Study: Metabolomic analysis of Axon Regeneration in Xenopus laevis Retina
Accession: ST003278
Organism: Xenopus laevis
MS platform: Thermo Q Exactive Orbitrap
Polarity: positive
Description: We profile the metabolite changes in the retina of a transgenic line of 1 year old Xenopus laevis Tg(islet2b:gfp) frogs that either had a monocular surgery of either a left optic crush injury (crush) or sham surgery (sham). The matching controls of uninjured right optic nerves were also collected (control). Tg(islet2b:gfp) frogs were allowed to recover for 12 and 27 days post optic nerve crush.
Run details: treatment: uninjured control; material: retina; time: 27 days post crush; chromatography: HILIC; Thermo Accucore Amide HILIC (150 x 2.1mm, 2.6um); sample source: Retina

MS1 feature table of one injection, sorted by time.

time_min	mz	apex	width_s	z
2.87	388.3926	2.5e5	9	1
2.87	252.1434	2.5e5	12	-
2.87	594.2960	2.4e5	4	-
2.87	566.3439	2.4e5	7	-
2.87	295.0874	2.3e5	5	-
2.87	277.1132	2.3e5	4	-
2.87	334.2861	2.3e5	12	-
2.87	610.3699	2.3e5	7	1
2.87	374.3406	2.2e5	12	-
2.87	495.0889	2.1e5	4	-
2.87	217.0771	2.1e5	4	-
2.87	336.3098	2.0e5	7	-
2.87	330.3104	2.0e5	5	-
2.87	564.3573	1.9e5	12	-
2.87	434.2654	1.9e5	5	-
2.87	752.5132	1.9e5	5	1
2.87	314.3237	1.8e5	10	-
2.87	511.0842	1.7e5	4	-
2.87	179.0633	1.7e5	4	-
2.87	376.3563	1.7e5	12	-
2.87	193.1430	1.6e5	9	-
2.87	322.2943	1.6e5	9	-
2.87	355.1234	1.6e5	4	-
2.87	654.3960	1.6e5	7	-
2.87	278.2319	1.6e5	7	-
2.87	283.1742	1.5e5	4	-
2.87	698.4221	1.5e5	5	-
2.87	217.1041	1.4e5	13	-
2.87	796.5395	1.4e5	5	-
2.87	372.2581	1.4e5	5	-
2.87	394.3516	1.4e5	3	-
2.87	342.2629	1.4e5	7	-
2.87	536.3635	1.4e5	6	-
2.87	291.2154	1.3e5	8	-
2.87	336.2732	1.3e5	8	-
2.87	403.1922	1.2e5	4	-
2.87	202.1796	1.2e5	12	-
2.87	428.3359	1.2e5	5	-
2.87	472.3618	1.2e5	4	-
2.87	215.1248	1.2e5	8	-
2.87	111.0554	1.2e5	12	-
2.87	299.2685	1.1e5	8	-
2.87	278.0665	1.1e5	10	-
2.87	608.3834	1.1e5	13	-
2.87	342.3721	1.1e5	12	-
2.87	92.9456	1.1e5	6	-
2.87	364.3409	1.0e5	8	-
2.87	192.1225	1.0e5	13	-
2.87	399.2495	1.0e5	9	-
2.87	680.4782	1.0e5	6	-
2.87	550.6268	9.9e4	13	-
2.87	354.2837	9.9e4	6	-
2.87	742.4477	9.7e4	9	-
2.87	327.2996	9.6e4	13	-
2.89	136.0615	1.1e5	15	-
2.91	72.0813	2.5e5	17	-
2.91	206.1017	2.1e5	15	-
2.91	195.0984	1.3e5	7	-
2.91	151.0961	1.0e5	12	-
2.91	224.1850	9.9e4	13	-
2.92	288.2887	4.3e5	12	1
2.92	190.1069	1.4e5	9	-
2.92	384.3459	1.0e5	20	-
2.92	126.1105	1.0e5	12	-
2.94	146.1172	1.1e6	7	-
2.94	388.2404	6.0e5	21	1
2.94	282.3148	5.0e5	12	-
2.94	178.0719	3.7e5	13	-
2.94	314.3406	3.5e5	22	1
2.94	118.0862	3.0e5	12	-
2.94	285.3271	2.4e5	6	-
2.94	214.2523	1.3e5	13	-
2.94	840.5495	1.2e5	7	-
2.94	554.2860	1.1e5	18	-
2.94	282.1902	1.0e5	12	-
2.94	138.0425	9.8e4	7	-
2.94	320.2245	9.6e4	13	-
2.94	226.1278	9.5e4	12	-
2.96	154.0719	7.5e5	14	1
2.96	138.0488	3.6e5	12	-
2.96	702.5413	1.9e5	6	1
2.98	84.0578	5.6e5	14	-
2.98	718.5363	2.9e5	4	-
2.98	100.0871	2.6e5	12	-
2.98	67.0296	1.5e5	134	-
2.98	744.5515	1.3e5	6	-
2.98	635.3650	1.1e5	6	-
2.98	716.5203	1.1e5	6	-
2.98	134.0808	1.1e5	29	-
2.99	166.0719	1.1e6	4	-
2.99	88.1125	7.9e5	4	-
2.99	284.3385	4.1e5	8	-
2.99	167.1539	2.8e5	7	-
2.99	79.9902	2.5e5	7	-
2.99	330.3147	9.4e4	7	-
3.12	166.0719	1.2e6	6	-
3.13	878.5668	5.9e5	26	-
3.15	81.0464	1.0e5	14	-
3.17	284.3394	3.1e5	8	-
3.17	740.5210	1.5e5	21	1
3.17	91.0544	1.4e5	7	-
3.19	832.5826	1.4e6	4	1
3.19	880.5829	4.2e5	5	1
3.19	856.5825	2.0e5	6	-
3.19	908.6132	1.4e5	7	-
3.19	854.5668	1.4e5	5	1
3.19	852.5508	1.1e5	7	-
3.20	286.3095	8.3e5	18	1
3.20	430.3878	4.3e5	16	1
3.20	285.3271	2.8e5	10	-
3.20	702.5414	1.4e5	17	1
3.20	704.5571	1.3e5	12	1
3.20	88.0603	1.3e5	20	-
3.20	236.1500	1.3e5	16	-
3.22	452.2661	1.4e6	17	1
3.22	130.1588	1.2e6	22	1
3.22	768.5524	6.1e5	21	1
3.22	402.3565	5.3e5	13	1
3.22	428.3722	4.4e5	15	1
3.22	83.0565	3.0e5	14	-
3.22	277.0769	1.4e5	22	-
3.22	156.1379	1.2e5	77	-
3.22	274.2733	1.1e5	20	-
3.22	126.1105	1.1e5	18	-
3.22	564.3948	9.6e4	17	-
3.22	244.2629	9.4e4	25	-
3.24	182.1899	6.0e5	21	-
3.24	124.0868	4.4e5	19	-
3.24	337.1453	2.9e5	20	-
3.24	718.5362	2.0e5	14	1
3.26	808.5797	3.9e5	7	-
3.26	781.5549	2.7e5	5	-
3.26	114.0662	2.4e5	24	-
3.26	98.0432	1.6e5	144	-
3.29	284.3259	9.3e5	8	-
3.29	278.0664	2.1e5	12	-
3.29	244.2264	1.4e5	27	-
3.29	284.3433	1.3e5	6	-
3.29	744.5516	1.0e5	29	-
3.31	272.1848	1.5e6	16	1
3.31	228.2316	1.4e6	14	1
3.31	352.1813	1.1e6	16	1
3.31	228.2679	1.0e6	22	1
3.31	299.3048	1.0e6	29	1
3.31	271.2735	1.0e6	29	1
3.31	349.2126	9.8e5	17	1
3.31	314.3043	9.3e5	28	1
3.31	313.3202	8.5e5	22	1
3.31	258.2784	7.2e5	21	1
3.31	348.3250	5.9e5	19	1
3.31	369.3827	5.8e5	13	1
3.31	230.2472	4.2e5	20	-
3.31	240.1798	4.1e5	22	-
3.31	316.3201	4.1e5	27	1
3.31	378.1969	4.0e5	20	-
3.31	195.1487	3.7e5	47	-
3.31	599.3883	3.4e5	22	1
3.31	879.5700	3.0e5	19	-
3.31	334.2860	2.6e5	19	-
3.31	578.9037	2.6e5	5	-
3.31	350.2050	2.3e5	10	-
3.31	346.2213	2.3e5	22	1
3.31	296.2423	2.3e5	23	-
3.31	564.8883	2.1e5	6	-
3.31	708.4871	1.7e5	19	1
3.31	71.0820	1.7e5	21	-
3.31	554.9037	1.6e5	7	-
3.31	566.3436	1.5e5	10	-
3.31	564.3573	1.5e5	12	-
3.31	635.3651	1.5e5	13	-
3.31	200.2367	1.5e5	22	-
3.31	91.0544	1.3e5	13	-
3.31	906.5977	1.3e5	9	-
3.31	752.5133	1.2e5	21	-
3.31	328.2319	1.2e5	17	-
3.31	478.2915	1.1e5	6	-
3.31	362.3041	1.1e5	20	-
3.31	212.2003	1.1e5	13	-
3.31	309.2456	1.0e5	13	-
3.31	460.2678	9.3e4	8	-
3.33	146.1172	1.4e6	4	-
3.33	205.0789	1.4e6	12	1
3.33	69.0453	1.2e6	16	-
3.33	282.3147	9.4e5	4	1
3.33	346.3093	8.7e5	19	1
3.33	300.2009	8.2e5	10	1
3.33	344.2268	8.2e5	18	-
3.33	88.1124	8.0e5	4	-
3.33	233.2006	7.9e5	13	1
3.33	139.1226	7.4e5	30	1
3.33	284.3224	6.4e5	12	-
3.33	167.1539	4.9e5	4	-
3.33	133.0758	4.9e5	13	-
3.33	532.3828	4.9e5	10	1
3.33	318.2782	4.5e5	14	1
3.33	115.1230	4.3e5	29	-
3.33	576.4089	4.2e5	13	1
3.33	79.9902	4.1e5	9	-
3.33	263.0880	4.1e5	5	-
3.33	312.2886	3.9e5	19	-
3.33	488.3567	3.7e5	13	1
3.33	620.4350	3.6e5	20	1
3.33	270.2784	3.5e5	13	-
3.33	366.2910	3.5e5	14	-
3.33	353.1442	3.3e5	12	-
3.33	338.2597	3.0e5	13	-
3.33	273.1664	2.9e5	4	-
3.33	242.2835	2.8e5	22	-
3.33	296.2938	2.7e5	12	-
3.33	284.2058	2.6e5	16	-
3.33	132.1017	2.6e5	4	-
3.33	520.3312	2.6e5	21	-
3.33	374.3405	2.6e5	5	-
3.33	664.4611	2.5e5	19	1
3.33	180.0585	2.3e5	4	-
3.33	610.3698	2.2e5	5	-
3.33	388.3925	2.1e5	5	-
3.33	305.1560	2.1e5	5	-
3.33	444.3306	2.1e5	10	-
3.33	153.1382	2.0e5	9	-
3.33	217.1041	2.0e5	5	-
3.33	277.1132	1.8e5	5	-
3.33	220.2054	1.7e5	6	-
3.33	173.1069	1.7e5	13	-
3.33	330.3145	1.7e5	7	-
3.33	155.1539	1.6e5	15	-
3.33	261.1300	1.5e5	5	-
3.33	522.3177	1.4e5	12	-
3.33	110.0713	1.4e5	16	-
3.33	400.3045	1.4e5	6	-
3.33	103.0949	1.3e5	8	-
3.33	336.2733	1.3e5	21	-
3.33	654.3959	1.2e5	13	-
3.33	336.2361	1.2e5	4	-
3.33	389.2562	1.2e5	9	-
3.33	698.4221	1.2e5	5	-
3.33	242.2471	1.2e5	19	-
3.33	302.2835	1.2e5	20	-
3.33	286.2731	1.2e5	27	-
3.33	172.1691	1.1e5	27	-
3.33	337.2454	1.0e5	8	-
3.33	186.1848	1.0e5	29	-
3.33	340.2571	9.8e4	15	-
3.33	183.1933	9.7e4	14	-
3.33	200.2004	9.6e4	26	-
3.34	706.5359	5.9e5	4	-
3.36	708.5093	1.0e5	10	-
3.38	96.0640	7.5e5	111	-
3.38	100.0871	5.9e5	29	-
3.38	143.0812	1.4e5	36	-
3.38	89.6173	1.1e5	6	-
3.40	69.0453	7.9e5	23	-
3.43	780.5517	6.3e5	23	1
3.43	83.0564	2.0e5	10	-
3.43	792.5878	1.6e5	19	1
3.43	92.7321	1.5e5	21	-
3.43	778.5359	1.3e5	24	1
3.45	83.0683	1.7e5	5	-
3.45	819.6068	1.1e5	15	-
3.50	758.5674	1.4e6	22	1
3.50	784.5839	2.5e5	22	1
3.50	81.3937	2.2e5	19	-
3.50	81.5052	9.4e4	19	-
3.52	782.5678	4.6e5	24	1
3.52	84.5083	4.4e5	20	-
3.52	730.5360	4.4e5	21	1
3.52	787.6021	3.6e5	21	-
3.52	810.5998	3.2e5	24	1
3.52	554.2861	2.4e5	21	-
3.52	746.5682	2.3e5	21	1
3.52	756.5517	1.8e5	22	-
3.52	84.5075	1.4e5	20	-
3.54	564.8882	2.5e5	6	-
3.54	578.9040	2.2e5	5	-
3.54	80.0499	2.1e5	96	-
3.55	71.0245	6.1e5	46	-
3.55	284.3267	3.9e5	6	-
3.55	718.5725	2.9e5	18	-
3.55	149.0818	1.9e5	37	-
3.55	206.0823	1.5e5	5	-
3.55	744.5879	1.5e5	22	1
3.55	554.9039	1.3e5	13	-
3.55	107.0605	9.7e4	37	-
3.55	478.2919	9.5e4	4	-
3.57	786.5988	7.2e5	22	-
3.59	84.0578	7.3e5	32	-
3.59	95.0621	9.4e4	20	-
3.61	85.0675	9.2e4	48	-
3.62	136.0502	4.7e5	55	-
3.62	134.0809	1.1e5	30	-
3.64	96.0577	1.1e5	48	-
3.66	199.0007	1.3e5	28	-
3.66	79.0421	1.1e5	109	-
3.69	104.1071	9.9e5	7	-
3.69	86.0968	9.8e5	8	-
3.69	706.5362	4.8e5	19	-
3.69	84.6198	1.9e5	17	-
3.69	89.6176	9.5e4	5	-
3.71	788.6148	7.8e5	21	1
3.71	136.1118	6.0e5	22	1
3.71	202.1796	2.5e5	17	-
3.71	216.1953	2.1e5	15	-
3.71	81.6177	1.5e5	12	-
3.71	719.5758	1.5e5	18	-
3.71	704.5204	1.1e5	27	-
3.71	763.6028	1.0e5	23	-
3.71	108.0683	1.0e5	42	-
3.71	379.2003	9.8e4	15	-
3.71	650.4373	9.4e4	15	-
3.80	880.5097	3.6e5	14	1
3.81	101.1156	1.4e6	43	-
3.81	500.2756	3.2e5	13	1
3.81	502.2913	2.7e5	20	1
3.81	101.1075	2.4e5	47	-
3.81	142.1417	2.1e5	32	-
3.81	124.1120	1.4e5	60	-
3.81	480.3071	1.4e5	8	-
3.81	385.3777	1.3e5	14	-
3.81	528.3071	1.2e5	14	-
3.81	908.5408	1.1e5	12	1
3.83	91.1135	2.4e5	32	-
3.83	357.3464	1.1e5	14	-
3.85	703.5728	6.8e5	10	1
3.85	836.5409	4.1e5	25	1
3.85	482.3227	1.6e5	8	-
3.85	303.2909	1.2e5	5	-
3.87	100.1138	1.1e5	23	-
3.94	86.0968	7.8e5	4	-
3.94	542.3224	4.5e5	14	1
3.94	544.3381	3.9e5	13	1
3.94	146.1172	3.6e5	4	-
3.94	127.1309	3.1e5	13	-
3.94	171.1487	2.3e5	36	-
3.94	282.3146	1.5e5	14	-
3.94	570.3540	1.3e5	14	-
3.94	524.3601	1.1e5	13	-
4.04	197.1140	5.1e5	13	1
4.08	86.0968	1.1e6	4	-
4.08	570.2809	1.1e6	14	1
4.08	523.3573	8.6e5	14	-
4.08	143.1176	5.8e5	20	1
4.08	182.1284	5.2e5	16	1
4.08	155.1175	5.1e5	26	1
4.08	88.1124	3.6e5	13	-
4.08	251.1607	3.2e5	10	1
4.08	99.0919	3.0e5	29	-
4.08	127.1228	2.8e5	31	-
4.08	520.3386	2.7e5	16	1
4.08	317.2789	2.4e5	12	-
4.08	315.2632	2.3e5	10	-
4.08	343.2944	2.0e5	12	-
4.08	210.1595	1.7e5	14	-
4.08	620.4348	1.7e5	7	-
4.08	144.1379	1.7e5	37	-
4.08	166.1222	1.6e5	25	-
4.08	524.3695	1.5e5	13	-
4.08	345.3100	1.5e5	12	-
4.08	813.6821	1.4e5	12	1
4.08	664.4610	1.4e5	26	-
4.08	193.0828	1.2e5	13	-
4.08	178.1222	1.2e5	28	-
4.08	184.1440	1.1e5	16	-
4.08	330.2993	1.1e5	13	-
4.08	165.1382	1.0e5	18	-
4.08	127.0864	1.0e5	39	-
4.08	101.1093	9.9e4	8	-
4.08	650.3939	9.8e4	4	-
4.08	131.1177	9.8e4	47	-
4.08	191.1537	9.5e4	14	-
4.08	546.3538	9.4e4	22	-
4.09	170.1283	2.6e5	26	-
4.11	155.0868	6.0e5	5	-
4.11	95.0243	6.0e5	58	-
4.11	117.1135	5.2e5	5	-
4.11	114.0913	1.1e5	85	-
4.11	83.0690	1.1e5	4	-
4.15	210.1092	1.7e5	8	-
4.15	73.0765	9.4e4	28	-
4.16	168.1127	5.3e5	28	-
4.16	141.1019	4.1e5	29	-
4.16	135.1140	3.7e5	19	-
4.16	159.1124	2.0e5	19	-
4.18	246.2056	8.9e5	19	1
4.18	115.0866	1.8e5	29	-
4.18	158.1172	1.7e5	27	-
4.18	388.2528	1.7e5	20	-
4.18	488.3566	1.2e5	12	-
4.18	476.3051	1.1e5	20	-
4.18	114.1043	1.0e5	24	-
4.18	197.1280	9.3e4	4	-
4.20	199.0007	6.9e5	5	-
4.20	248.2213	4.4e5	14	-
4.20	205.0789	4.2e5	19	-
4.20	200.9961	3.0e5	3	-
4.20	240.0270	2.3e5	3	-
4.20	215.9828	2.1e5	3	-
4.20	316.2109	1.6e5	8	-
4.20	87.0557	1.4e5	47	-
4.20	581.9147	1.2e5	3	-
4.22	222.1693	6.0e5	85	-
